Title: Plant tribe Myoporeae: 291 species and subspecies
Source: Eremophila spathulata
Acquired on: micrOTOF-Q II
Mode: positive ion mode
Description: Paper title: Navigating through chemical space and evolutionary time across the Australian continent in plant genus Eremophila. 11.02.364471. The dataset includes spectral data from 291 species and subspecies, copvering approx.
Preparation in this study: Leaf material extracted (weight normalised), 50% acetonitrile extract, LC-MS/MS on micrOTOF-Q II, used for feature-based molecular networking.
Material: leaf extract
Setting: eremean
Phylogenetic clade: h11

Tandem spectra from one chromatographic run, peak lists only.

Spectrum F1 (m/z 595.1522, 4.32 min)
**S (50-100%)** 457.1088
**M (10-50%)** 325.0710, 355.0826, 379.0812, 403.0784, 409.0914, 421.1034, 427.1019, 439.1019, 458.1186, 475.1208, 481.1102, 499.1208, 511.1264, 523.1301, 529.1235, 541.1360, 559.1409, 577.1762
**W (0-10%)** 337.0703, 422.0936, 428.1154, 440.1097, 500.1263, 505.1183, 542.1335, 560.1470, 578.1471

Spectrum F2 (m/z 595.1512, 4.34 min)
**S (50-100%)** 457.1159
**M (10-50%)** 325.0726, 337.0709, 355.0837, 379.0787, 409.1084, 421.0881, 427.1010, 439.1054, 458.1212, 475.1224, 476.1183, 481.1044, 499.1200, 511.1180, 523.1199, 541.1358, 559.1458, 560.1469, 577.1536
**W (0-10%)** 379.1468, 410.0977, 422.0879, 428.1180, 440.0996, 512.1302, 529.1506, 578.1645

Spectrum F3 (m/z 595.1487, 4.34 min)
**S (50-100%)** 457.1111
**M (10-50%)** 325.0716, 337.0699, 355.0819, 379.0789, 409.0907, 421.0918, 427.1020, 439.1018, 440.1007, 445.1203, 458.1172, 475.1252, 475.1918, 476.1245, 481.1175, 499.1209, 500.1268, 511.1188, 523.1201, 541.1366, 542.1278, 559.1429, 560.1442, 577.1543, 578.1607
**W (0-10%)** 380.0925, 421.1415

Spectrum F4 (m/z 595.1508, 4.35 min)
**S (50-100%)** 457.1118
**M (10-50%)** 325.0630, 337.0638, 355.0797, 379.0766, 409.0928, 421.0911, 427.1035, 439.1046, 458.1140, 475.1276, 476.1218, 481.1190, 499.1251, 511.1208, 523.1237, 529.1293, 541.1292, 559.1382, 577.1528
**W (0-10%)** 356.0843, 459.1252, 500.1311, 505.1172, 512.1403, 542.1417, 560.1469, 578.1466

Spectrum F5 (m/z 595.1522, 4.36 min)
**S (50-100%)** 457.1111
**M (10-50%)** 325.0762, 355.0795, 379.0815, 409.0917, 421.0933, 427.1062, 439.1003, 440.1040, 458.1158, 475.1180, 481.1113, 499.1230, 511.1191, 523.1247, 541.1396, 559.1429, 560.1429, 577.1547
**W (0-10%)** 337.0602, 380.0798, 391.0769, 459.1273, 476.1330, 529.1413, 542.1437, 559.2900, 578.1666

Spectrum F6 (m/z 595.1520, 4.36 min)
**S (50-100%)** 457.1144
**M (10-50%)** 325.0720, 337.0795, 355.0858, 379.0846, 409.0961, 421.0939, 427.1001, 428.1021, 439.1022, 440.1023, 458.1146, 475.1198, 481.1122, 499.1273, 500.1201, 511.1238, 512.1265, 523.1240, 529.1318, 530.1238, 541.1276, 542.1362, 559.1454, 560.1509, 577.1520, 578.1551
**W (0-10%)** 391.0828

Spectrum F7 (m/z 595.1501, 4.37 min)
**S (50-100%)** 457.1148
**M (10-50%)** 325.0777, 355.0821, 379.0840, 409.0890, 421.0985, 427.1016, 439.1035, 458.1132, 475.1200, 476.1259, 481.1069, 499.1321, 511.1133, 523.1210, 529.1420, 541.1340, 559.1418, 560.1448, 577.1584
**W (0-10%)** 337.0825, 391.0857, 403.0721, 500.1216, 511.1864, 512.1232, 542.1315, 578.1574

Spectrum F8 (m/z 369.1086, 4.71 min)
**S (50-100%)** 177.0553
**M (10-50%)** 145.0308, 178.0577
**W (0-10%)** 89.0393, 113.0178, 221.1608, 223.1356

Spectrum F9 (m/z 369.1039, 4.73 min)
**S (50-100%)** 177.0545
**M (10-50%)** 145.0281, 178.0547
**W (0-10%)** 93.0719, 195.0858, 271.2386, 326.1874

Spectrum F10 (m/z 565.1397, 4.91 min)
**S (50-100%)** 409.0881, 427.1013, 445.1035, 511.1182, 529.1357, 547.1362
**M (10-50%)** 325.0663, 337.0777, 379.0876, 391.0842, 397.0913, 410.0958, 428.1076, 439.1108, 446.1116, 451.1030, 457.1115, 469.1123, 470.1123, 475.1069, 481.1106, 493.1158, 499.1260, 512.1285, 513.1331, 530.1475, 548.1698, 565.1448

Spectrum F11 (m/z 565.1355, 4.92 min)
**S (50-100%)** 409.0928, 427.1031, 511.1223, 529.1290, 547.1469
**M (10-50%)** 325.0643, 349.0634, 355.0781, 379.0850, 391.0852, 397.0852, 410.0898, 421.0988, 428.1017, 439.0862, 445.1163, 446.1089, 451.1097, 457.1051, 469.1102, 475.1288, 481.1145, 493.1111, 493.1773, 499.1286, 512.1252, 530.1295, 548.1502

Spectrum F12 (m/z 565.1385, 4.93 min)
**S (50-100%)** 379.0788, 397.0893, 409.0901, 427.1000, 445.1103, 457.1068, 469.1110, 499.1252, 511.1236, 529.1384, 547.1402
**M (10-50%)** 325.0685, 355.0738, 391.0785, 410.1017, 415.0991, 421.0973, 428.1031, 428.1462, 439.1004, 451.1080, 458.1215, 475.1087, 481.1157, 482.1134, 493.1170, 512.1409, 530.1410

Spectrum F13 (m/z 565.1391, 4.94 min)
**S (50-100%)** 409.0921, 427.1010, 511.1237, 529.1320, 547.1400
**M (10-50%)** 325.0691, 337.0706, 379.0840, 391.0756, 397.0906, 415.0996, 421.0955, 428.0965, 439.0975, 445.1123, 451.0998, 457.1085, 469.1084, 470.1155, 475.1236, 481.1126, 482.1153, 482.1665, 493.1158, 499.1233, 512.1247, 530.1313, 548.1462

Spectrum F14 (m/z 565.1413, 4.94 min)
**S (50-100%)** 379.0818, 409.0931, 427.1035, 511.1135, 529.1359, 547.1418
**M (10-50%)** 391.0797, 397.0906, 410.0955, 415.1019, 421.0917, 428.1060, 439.1012, 445.1136, 451.0994, 457.1178, 458.1151, 469.1079, 475.1134, 481.1145, 482.1200, 493.1157, 499.1155, 500.1272, 512.1318, 530.1312, 548.1385, 565.1436

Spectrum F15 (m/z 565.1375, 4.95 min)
**S (50-100%)** 379.0812, 409.0921, 427.1013, 445.1134, 457.1052, 511.1262, 529.1377, 547.1438
**M (10-50%)** 325.0684, 355.0739, 397.0871, 415.1025, 421.0867, 428.1091, 439.1080, 451.1068, 458.1205, 469.1138, 469.1734, 470.1191, 475.1174, 481.1114, 493.1122, 499.1273, 500.1234, 512.1284, 530.1397, 548.1441

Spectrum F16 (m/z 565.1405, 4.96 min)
**S (50-100%)** 379.0715, 409.0883, 427.1056, 445.1137, 469.1204, 481.1138, 499.1218, 511.1210, 529.1364, 547.1443
**M (10-50%)** 307.0552, 325.0687, 337.0675, 355.0817, 391.0866, 397.0893, 410.0898, 415.0961, 428.1015, 439.1266, 451.1022, 457.1123, 458.1090, 470.1193, 493.1096, 512.1328, 530.1378, 548.1470

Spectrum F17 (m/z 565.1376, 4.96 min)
**S (50-100%)** 379.0781, 409.0941, 427.1036, 445.1159, 457.1100, 469.1108, 511.1190, 529.1317, 547.1426
**M (10-50%)** 325.0736, 337.0659, 391.0780, 397.0926, 410.0943, 415.1071, 428.1033, 439.1092, 446.1163, 451.1008, 458.1142, 475.1105, 481.1136, 493.1100, 499.1276, 500.1416, 512.1188, 530.1370, 548.1522

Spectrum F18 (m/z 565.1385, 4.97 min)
**S (50-100%)** 409.0919, 427.1021, 445.1128, 511.1198, 529.1332, 547.1461
**M (10-50%)** 325.0673, 337.0650, 355.0834, 379.0794, 391.0825, 397.0909, 410.0983, 415.1049, 421.0923, 428.1053, 439.1012, 451.1052, 457.1153, 458.1174, 463.1052, 469.1114, 481.1102, 493.1131, 499.1244, 512.1254, 530.1389, 548.1534

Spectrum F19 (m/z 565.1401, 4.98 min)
**S (50-100%)** 379.0800, 397.0900, 409.0892, 427.1042, 445.1118, 457.1104, 469.1133, 511.1217, 529.1337, 547.1429
**M (10-50%)** 325.0660, 355.0819, 391.0863, 410.0920, 415.1017, 421.0945, 428.1043, 439.1065, 451.0987, 458.1133, 481.1115, 493.1109, 494.1153, 499.1237, 500.1184, 512.1304, 530.1417, 548.1448

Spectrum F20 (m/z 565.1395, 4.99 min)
**S (50-100%)** 379.0822, 409.0918, 427.1011, 445.1096, 469.1108, 499.1248, 511.1222, 529.1331, 547.1414
**M (10-50%)** 325.0716, 337.0670, 355.0822, 391.0744, 397.0919, 410.0957, 415.0996, 428.1011, 439.1022, 446.1129, 451.1035, 457.1111, 475.1180, 481.1151, 493.1102, 500.1198, 512.1257, 530.1375, 548.1511

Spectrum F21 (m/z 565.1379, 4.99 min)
**S (50-100%)** 409.0930, 427.1032, 445.1091, 469.1126, 511.1227, 529.1328, 547.1470
**M (10-50%)** 325.0698, 355.0823, 379.0810, 391.0793, 397.0919, 410.0913, 415.1024, 421.0909, 428.1059, 439.1039, 451.1004, 457.1114, 470.1149, 475.1236, 481.1126, 493.1134, 494.1141, 499.1211, 512.1283, 530.1404, 548.1481

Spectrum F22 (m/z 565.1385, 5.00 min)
**S (50-100%)** 409.0912, 427.1016, 445.1112, 469.1099, 511.1228, 529.1338, 547.1445
**M (10-50%)** 325.0672, 355.0764, 379.0822, 391.0791, 397.0909, 410.0940, 415.1010, 428.1105, 433.0897, 439.1057, 451.0973, 457.1117, 470.1204, 475.1085, 481.1111, 482.1101, 493.1138, 499.1254, 512.1219, 530.1312, 548.1455

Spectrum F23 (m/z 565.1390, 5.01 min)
**S (50-100%)** 379.0793, 409.0923, 427.1038, 445.1110, 457.1082, 469.1166, 481.1119, 499.1237, 511.1244, 529.1357, 547.1412
**M (10-50%)** 325.0729, 355.0811, 391.0770, 397.0894, 410.0945, 415.0985, 421.0958, 428.1047, 439.1008, 446.1078, 451.0999, 470.1172, 475.1107, 493.1143, 512.1215, 530.1357, 548.1464

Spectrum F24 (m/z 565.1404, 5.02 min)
**S (50-100%)** 409.0935, 427.1008, 445.1093, 511.1221, 529.1337, 547.1409
**M (10-50%)** 325.0722, 355.0812, 379.0811, 380.0865, 391.0851, 397.0901, 410.0963, 421.0968, 428.1083, 439.1017, 446.1192, 451.1038, 457.1132, 469.1144, 475.1147, 481.1137, 493.1103, 499.1269, 500.1213, 512.1269, 530.1305, 548.1456

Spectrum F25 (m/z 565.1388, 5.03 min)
**S (50-100%)** 409.0943, 427.1034, 511.1210, 529.1349, 547.1407
**M (10-50%)** 355.0812, 379.0831, 391.0800, 397.0874, 410.0941, 415.0989, 421.0975, 428.1053, 439.1039, 445.1133, 446.1179, 451.1049, 457.1132, 469.1078, 470.1254, 475.1150, 481.1145, 493.1163, 499.1261, 500.1281, 512.1235, 530.1380, 548.1428

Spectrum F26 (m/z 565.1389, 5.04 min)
**S (50-100%)** 409.0913, 427.1019, 511.1220, 529.1334, 547.1449
**M (10-50%)** 325.0698, 337.0656, 355.0833, 379.0806, 391.0807, 397.0941, 410.0922, 415.1026, 421.0916, 428.1032, 433.0924, 439.1015, 445.1100, 451.1069, 457.1073, 469.1146, 475.1161, 481.1126, 493.1106, 499.1241, 512.1245, 530.1322, 548.1461

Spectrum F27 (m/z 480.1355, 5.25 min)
**S (50-100%)** 124.0394
**M (10-50%)** 177.0541, 300.0822, 318.0943
**W (0-10%)** 125.0427, 127.0386, 145.0429, 178.0597, 301.0940, 319.1095

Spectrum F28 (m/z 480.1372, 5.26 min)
**S (50-100%)** 124.0393
**M (10-50%)** 177.0522, 300.1047, 318.0948
**W (0-10%)** 85.0300, 127.0368, 145.0499, 160.0430, 167.0685, 233.1774, 301.0861, 319.1087

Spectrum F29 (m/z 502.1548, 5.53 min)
**S (50-100%)** 484.1579
**M (10-50%)** 311.1231, 352.1114, 382.1197, 406.1324, 448.1304, 466.1503, 467.1313, 468.1316, 485.1578, 485.2474
**W (0-10%)** 137.0621, 161.0529, 172.0037, 276.1445, 334.1111, 383.1283, 390.0603, 431.1089, 436.1256, 437.1291, 448.2078, 449.1311, 484.3265, 486.1767

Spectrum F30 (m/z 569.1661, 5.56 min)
**S (50-100%)** 177.0551
**M (10-50%)** 178.0577, 195.0661
**W (0-10%)** 145.0263, 179.0527, 213.0803
